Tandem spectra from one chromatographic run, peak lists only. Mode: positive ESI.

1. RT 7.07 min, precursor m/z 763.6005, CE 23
[184.0731,999],[763.6008,240],[578.5223,84],[623.5028,35].

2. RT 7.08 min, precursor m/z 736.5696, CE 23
[184.0732,999],[736.5708,399],[186.0777,55],[185.0768,54].

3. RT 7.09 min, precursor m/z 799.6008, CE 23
[184.0732,999],[799.6018,217],[207.9981,66].

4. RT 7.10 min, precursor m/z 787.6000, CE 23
[184.0732,999],[787.5983,272],[603.5338,84],[646.4886,63],[744.4655,44].

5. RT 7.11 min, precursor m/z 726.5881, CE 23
[184.0732,999],[726.5884,288],[185.0769,138].

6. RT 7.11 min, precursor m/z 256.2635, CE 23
[256.2633,999].

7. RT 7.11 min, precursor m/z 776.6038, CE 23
[591.5342,999],[184.0732,499],[776.6030,120],[635.5019,80],[592.5378,72],[185.0769,59].

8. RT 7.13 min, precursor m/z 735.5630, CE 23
[184.0732,999],[735.5630,332],[185.0769,291],[186.0776,217],[187.0812,22],[386.2768,20].

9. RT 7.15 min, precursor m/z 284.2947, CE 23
[284.2945,999].

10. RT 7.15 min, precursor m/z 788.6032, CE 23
[184.0732,999],[603.5339,759],[788.6042,239],[185.0769,102],[604.5370,46].

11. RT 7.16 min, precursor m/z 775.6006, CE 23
[591.5343,999],[184.0733,446],[185.0769,48],[592.5378,47].

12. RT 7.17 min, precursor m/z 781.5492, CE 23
[781.5543,999],[184.0733,992],[722.4812,664],[596.5659,628],[598.4885,376],[146.9818,141],[721.4780,75],[86.0964,75],[597.4846,70],[576.5067,67].

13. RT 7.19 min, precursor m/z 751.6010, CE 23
[184.0732,999],[751.6003,256],[185.0769,21].

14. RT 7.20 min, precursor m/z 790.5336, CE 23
[649.5182,999],[605.5494,413],[184.0732,91],[650.5216,43],[339.2891,23].

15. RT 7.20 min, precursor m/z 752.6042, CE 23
[184.0731,999],[752.6039,269],[185.0769,135],[611.5026,102].

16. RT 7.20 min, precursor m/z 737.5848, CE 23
[184.0732,999],[737.5845,218].

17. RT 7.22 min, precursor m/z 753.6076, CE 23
[184.0732,999],[753.6060,315],[185.0768,244],[186.0776,94],[695.4617,54],[612.5071,41],[571.4698,36],[694.5161,25].

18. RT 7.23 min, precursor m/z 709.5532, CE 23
[568.5342,999],[585.4849,97],[146.9817,57],[184.0733,44],[569.5388,33],[563.5024,25].

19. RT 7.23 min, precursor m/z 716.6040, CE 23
[575.5031,999],[184.0733,680],[536.5399,143],[576.5070,81],[554.5504,70],[325.2733,22].

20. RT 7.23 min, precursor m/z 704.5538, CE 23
[563.5028,999],[184.0732,217],[564.5063,53].

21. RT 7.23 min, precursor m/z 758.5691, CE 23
[184.0732,999],[758.5692,225].

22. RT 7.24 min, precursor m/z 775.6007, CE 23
[184.0731,999],[775.5987,249],[591.5341,67],[716.5151,22].

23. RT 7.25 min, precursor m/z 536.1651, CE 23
[299.0616,999],[415.0363,442],[503.1068,340],[281.0508,279],[359.0282,118],[149.0447,103],[167.0554,83],[239.0951,57],[223.0636,55],[519.1371,51],[297.0823,41],[341.0175,33],[221.0842,33],[344.9765,32].

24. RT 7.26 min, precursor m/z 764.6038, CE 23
[184.0731,999],[764.6036,225],[185.0769,128].

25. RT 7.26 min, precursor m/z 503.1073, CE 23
[299.0616,999],[415.0365,734],[167.0554,292],[149.0448,265],[281.0510,251],[359.0284,219],[503.1073,157],[344.9764,136],[239.0949,125],[221.0843,73],[73.0468,54],[341.0178,51],[91.0573,42],[416.0371,27].

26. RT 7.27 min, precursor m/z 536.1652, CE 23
[506.1055,999],[301.0587,944],[418.0344,859],[300.0619,815],[302.0592,721],[299.0615,531],[417.0338,307],[282.0515,244],[283.0476,215],[522.1378,189],[362.0257,177],[284.0473,163],[281.0508,163],[149.0448,143].

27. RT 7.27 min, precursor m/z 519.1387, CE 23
[299.0616,999],[415.0367,437],[281.0510,250],[149.0448,191],[167.0554,180],[359.0285,157],[344.9764,113],[239.0950,75],[223.0637,64],[221.0842,52],[73.0468,47],[503.1068,42],[341.0173,36],[91.0574,30].

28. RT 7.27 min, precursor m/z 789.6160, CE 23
[184.0732,999],[789.6154,218],[605.5501,148],[649.5186,74],[648.5045,60],[746.4817,42],[604.5377,33],[164.0084,25].

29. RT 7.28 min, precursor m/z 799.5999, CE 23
[184.0732,999],[799.6011,224],[207.9981,50],[185.0770,27].

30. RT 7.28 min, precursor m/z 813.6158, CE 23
[184.0731,999],[813.6176,208],[207.9980,111],[629.5494,36],[628.5364,36],[606.5528,27].

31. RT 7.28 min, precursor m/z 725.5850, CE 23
[184.0732,999],[725.5847,211].

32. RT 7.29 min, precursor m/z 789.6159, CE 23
[606.5532,999],[184.0733,368],[650.5220,317],[605.5499,134],[185.0768,70],[649.5156,29],[186.0773,20].

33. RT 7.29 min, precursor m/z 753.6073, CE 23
[184.0732,999],[613.5182,374],[185.0768,305],[186.0776,234],[695.5185,193],[695.4584,126],[571.4681,97],[571.5248,58],[146.9819,42],[86.0965,41],[187.0809,32],[339.2889,29],[614.5201,26],[549.4889,22].

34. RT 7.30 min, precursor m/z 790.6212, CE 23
[605.5498,999],[184.0733,552],[649.5186,202],[790.6229,117],[606.5527,53],[185.0770,44].

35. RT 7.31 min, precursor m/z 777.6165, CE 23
[184.0732,999],[777.6158,230],[592.5382,46].

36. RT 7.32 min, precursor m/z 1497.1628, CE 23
[184.0732,999],[768.5511,501],[751.6002,305],[746.5688,272],[747.5722,267],[752.6038,242],[709.4765,120],[769.5549,87],[185.0770,49],[794.5674,39],[585.4854,34],[590.5206,27],[198.0887,23],[626.5207,23].

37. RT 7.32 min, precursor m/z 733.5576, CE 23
[184.0731,999],[680.5010,24],[185.0768,21].

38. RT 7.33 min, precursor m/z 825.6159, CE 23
[184.0732,999],[825.6161,274].

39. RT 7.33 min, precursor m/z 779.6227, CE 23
[184.0732,999],[638.5222,602],[779.6226,287],[185.0769,219],[186.0776,90],[637.5184,42],[639.5263,25],[721.4774,24].

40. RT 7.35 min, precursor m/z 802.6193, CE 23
[184.0732,999],[802.6189,275],[185.0769,105],[617.5494,69].

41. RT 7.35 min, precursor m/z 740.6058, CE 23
[184.0733,999],[740.6083,258],[185.0770,122],[681.4869,37],[599.5026,26],[616.5322,23],[682.5161,21].

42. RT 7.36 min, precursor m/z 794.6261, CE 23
[735.4929,999],[184.0732,998],[611.5002,657],[146.9817,207],[86.0963,113],[589.5189,111],[653.5408,65],[736.4965,47],[612.5034,34],[185.0768,21].

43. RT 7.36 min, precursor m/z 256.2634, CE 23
[256.2634,999].

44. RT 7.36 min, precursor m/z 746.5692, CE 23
[184.0732,999],[746.5689,238].

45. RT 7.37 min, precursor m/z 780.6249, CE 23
[184.0733,999],[639.5264,536],[721.4771,277],[185.0770,214],[780.6266,206],[597.4850,183],[186.0777,167],[638.5229,59],[146.9817,55],[86.0965,37],[637.5172,29],[596.5663,28],[575.5037,25],[187.0807,21].

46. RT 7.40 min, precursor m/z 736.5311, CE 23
[184.0733,999],[185.0769,225],[359.2583,84],[186.0777,78],[595.5543,68],[378.2766,26].

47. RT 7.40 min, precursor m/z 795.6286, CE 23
[184.0732,999],[736.4968,309],[612.5042,192],[146.9817,62],[610.5814,51],[86.0964,42],[185.0770,33],[590.5218,30],[611.5012,26],[735.4938,26].

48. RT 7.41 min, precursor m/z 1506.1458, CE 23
[184.0733,999],[772.5849,248],[773.5881,214],[734.5688,208],[735.5717,175],[777.6151,66],[613.5192,65],[777.5217,65],[776.5203,65],[185.0770,51],[618.5499,47],[752.5186,35],[747.5722,34],[753.5234,30].

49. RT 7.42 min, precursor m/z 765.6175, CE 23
[184.0731,999],[765.6161,274].

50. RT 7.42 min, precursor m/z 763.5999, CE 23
[184.0732,999],[763.5970,276],[185.0769,107],[186.0777,84],[578.5214,21].

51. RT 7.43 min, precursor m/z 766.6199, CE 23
[184.0731,999],[766.6234,217],[185.0768,110],[625.5180,65].

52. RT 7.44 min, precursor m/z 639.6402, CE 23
[520.5087,999],[109.1008,810],[91.0541,698],[621.6336,689],[353.3064,677],[81.0695,662],[153.0404,603],[376.9638,601],[318.2964,575],[355.7774,555],[410.4501,543].

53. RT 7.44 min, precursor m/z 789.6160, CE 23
[184.0731,999],[789.6155,241],[605.5499,43].

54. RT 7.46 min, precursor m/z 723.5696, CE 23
[582.5502,999],[361.2739,160],[364.2614,51],[599.5006,38],[583.5544,29].

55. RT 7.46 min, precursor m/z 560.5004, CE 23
[560.5009,999].

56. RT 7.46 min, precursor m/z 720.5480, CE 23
[579.5253,999],[184.0732,827],[578.5220,156],[185.0769,90],[577.5186,84],[186.0777,23].

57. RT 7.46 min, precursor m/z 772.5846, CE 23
[184.0732,999],[772.5850,219].

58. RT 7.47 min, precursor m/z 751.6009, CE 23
[184.0732,999],[751.6003,238].

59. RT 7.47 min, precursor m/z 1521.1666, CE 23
[184.0732,999],[760.5846,580],[761.5880,566],[1521.1656,469],[185.0769,55],[774.5997,25],[782.5665,24],[762.5893,23],[775.6029,22],[198.0888,21].

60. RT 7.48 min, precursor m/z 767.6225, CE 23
[184.0732,999],[627.5341,215],[185.0769,192],[186.0776,141],[709.4767,38].

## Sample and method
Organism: Homo sapiens
Mass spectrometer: Thermo Orbitrap Exploris 240
Study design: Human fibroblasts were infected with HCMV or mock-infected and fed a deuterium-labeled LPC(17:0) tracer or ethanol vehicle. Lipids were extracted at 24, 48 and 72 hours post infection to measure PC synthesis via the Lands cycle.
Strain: HFF-hTERT fibroblasts
Time: 48 hours post infection
Treatment: HCMV infection (TB40/E-GFP)
Material: cultured fibroblast cells
Sample: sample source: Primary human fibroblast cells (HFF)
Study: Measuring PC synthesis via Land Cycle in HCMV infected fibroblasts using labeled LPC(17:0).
